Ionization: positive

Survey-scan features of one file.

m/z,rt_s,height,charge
563.537,1063,2.1e1,-
215.130,1063,1.9e1,-
543.471,1063,1.7e1,-
622.616,1063,4.7e1,-
608.609,1063,3.7e1,-
590.564,1063,3.6e1,-
602.572,1063,2.7e1,-
660.650,1063,2.7e1,-
644.616,1063,2.4e1,-
577.550,1063,2.0e1,-
642.600,1063,1.7e1,-
518.452,1063,1.0e1,-
440.956,1063,7.1e0,-
568.581,1064,3.4e1,-
633.621,1064,1.7e1,-
662.671,1064,4.2e1,-
632.607,1064,3.3e1,-
638.659,1064,3.0e1,-
582.602,1064,2.5e1,-
674.658,1064,2.5e1,-
522.510,1064,1.9e1,-
589.549,1064,1.8e1,-
609.636,1064,1.7e1,-
257.138,1064,9.8e0,-
562.526,1065,2.5e1,-
129.990,1065,2.3e1,-
147.928,1065,8.1e0,-
252.879,1065,7.9e0,-
578.566,1066,4.6e1,-
620.613,1066,3.7e1,-
554.571,1066,3.3e1,-
646.611,1066,3.1e1,-
562.538,1066,3.1e1,-
579.576,1066,3.1e1,-
574.529,1066,2.1e1,-
508.488,1066,1.7e1,-
406.335,1066,1.6e1,-
619.628,1066,1.4e1,-
592.585,1066,4.7e1,-
596.617,1066,3.2e1,-
552.551,1066,3.2e1,-
576.541,1067,3.2e1,-
604.579,1067,2.8e1,1
215.126,1067,2.6e1,-
694.711,1067,1.2e1,-
672.641,1067,2.1e1,-
664.677,1069,3.9e1,-
637.666,1069,2.3e1,-
103.508,1069,4.0e1,-
102.032,1069,2.7e1,-
679.662,1069,1.8e1,-
108.964,1070,1.9e1,-
137.970,1070,5.0e1,-
195.996,1070,1.9e1,-
268.897,1070,1.4e1,-
158.001,1071,2.4e1,-
285.902,1071,1.9e1,-
139.470,1071,1.5e1,-
148.472,1071,1.0e1,-
122.967,1071,9.0e0,-
372.818,1071,8.1e0,-
356.819,1072,1.8e1,-
253.907,1073,3.6e1,-
370.832,1073,3.5e1,-
293.870,1073,3.4e1,-
165.984,1073,4.9e1,-
133.929,1073,4.8e1,-
112.956,1074,5.0e1,-
270.892,1074,5.1e1,-
156.972,1074,4.7e1,-
199.985,1075,3.4e1,-
418.803,1075,1.3e1,-
112.960,1075,4.8e1,-
239.895,1075,3.2e1,-
126.961,1075,3.1e1,-
138.992,1075,2.8e1,-
133.932,1075,1.8e1,-
313.906,1075,1.3e1,-
272.922,1075,1.0e1,-
176.971,1076,2.4e1,-
129.958,1076,2.2e1,-
297.900,1076,1.4e1,-
185.992,1076,1.0e1,-
108.960,1076,1.0e1,-
103.507,1076,7.1e0,-
156.969,1076,4.3e1,-
117.933,1076,2.5e1,-
125.470,1076,1.3e1,-
365.793,1076,7.8e0,-
265.877,1076,7.1e0,-
512.821,1077,3.8e1,-
260.875,1077,3.4e1,-
109.021,1077,1.6e1,-
117.936,1077,2.4e1,-
288.894,1077,2.0e1,-
127.456,1078,1.9e1,-
201.005,1078,3.6e1,-
110.521,1078,3.6e1,-
206.434,1078,9.6e0,-
355.293,1078,9.1e0,-
113.916,1079,7.2e0,-
243.404,1079,5.1e0,-
299.911,1079,3.8e1,-
263.867,1079,2.9e1,-
152.998,1079,1.7e1,-
160.969,1079,1.4e1,-
103.956,1079,1.3e1,-
125.469,1079,1.1e1,-
225.901,1079,7.4e0,-
244.380,1079,6.1e0,-
271.897,1080,2.2e1,-
144.980,1080,3.0e1,-
334.786,1080,1.0e1,-
102.009,1080,7.8e0,-
184.988,1081,2.6e1,-
143.964,1082,4.2e1,-
318.796,1082,2.9e1,-
117.962,1082,1.5e1,-
185.922,1082,1.5e1,-
256.898,1082,2.5e1,-
361.797,1082,2.3e1,-
158.008,1082,1.4e1,-
184.983,1083,4.0e1,-
509.718,1083,2.7e1,-
247.865,1083,1.9e1,-
101.509,1083,6.2e0,-
131.973,1083,2.4e1,-
481.716,1084,1.8e1,-
112.955,1084,3.2e1,-
410.794,1084,1.6e1,-
595.645,1084,1.0e1,-
338.844,1084,7.1e0,-
236.391,1084,5.1e0,-
140.995,1085,1.6e1,-
285.893,1085,2.8e1,-
111.525,1085,7.1e0,-
453.781,1086,3.4e1,-
289.890,1086,1.2e1,-
433.749,1086,6.1e0,-
125.473,1086,5.2e0,-
671.625,1086,8.1e0,-
143.960,1087,4.6e1,-
304.893,1087,3.3e1,-
103.960,1087,8.1e0,-
218.874,1087,1.2e1,-
238.371,1087,1.1e1,-
125.974,1087,1.0e1,-
115.967,1088,3.2e1,-
259.890,1088,3.1e1,-
183.980,1088,2.1e1,-
406.783,1088,2.2e1,-
111.519,1088,9.1e0,-
338.852,1088,6.1e0,-
157.970,1088,5.7e0,-
480.733,1089,2.7e1,-
263.866,1089,3.6e1,-
412.762,1089,8.4e0,-
151.952,1089,8.1e0,-
112.020,1090,1.6e1,-
187.977,1090,8.1e0,-
108.966,1090,7.1e0,-
109.020,1090,8.1e0,-
248.859,1091,1.4e1,-
151.952,1091,8.1e0,-
480.722,1091,1.6e1,-
143.963,1092,4.1e1,-
156.966,1092,1.7e1,-
158.004,1092,1.6e1,-
242.883,1092,1.1e1,-
409.788,1093,1.4e1,-
146.931,1093,5.4e0,-
117.961,1093,1.4e1,-
293.855,1093,9.1e0,-
185.921,1094,7.1e0,-
102.009,1095,5.1e0,-
263.871,1095,3.6e1,-
100.513,1095,1.0e1,-
363.795,1096,3.1e1,-
235.870,1096,1.2e1,-
218.867,1096,1.0e1,-
241.885,1097,2.5e1,-
100.013,1097,5.1e0,-
143.962,1099,4.5e1,-
135.943,1099,1.2e1,-
217.877,1099,8.1e0,-
131.927,1099,6.1e0,-
117.934,1100,2.1e1,-
112.960,1100,1.9e1,-
287.892,1100,3.8e1,-
100.508,1100,1.2e1,-
102.014,1100,5.4e0,-
201.006,1101,7.1e0,-
144.982,1101,1.2e1,-
111.975,1102,3.6e1,-
115.968,1102,2.1e1,-
264.876,1102,1.0e1,-
137.960,1103,1.2e1,-
126.975,1103,8.1e0,-
108.964,1103,6.1e0,-
263.868,1104,2.0e1,-
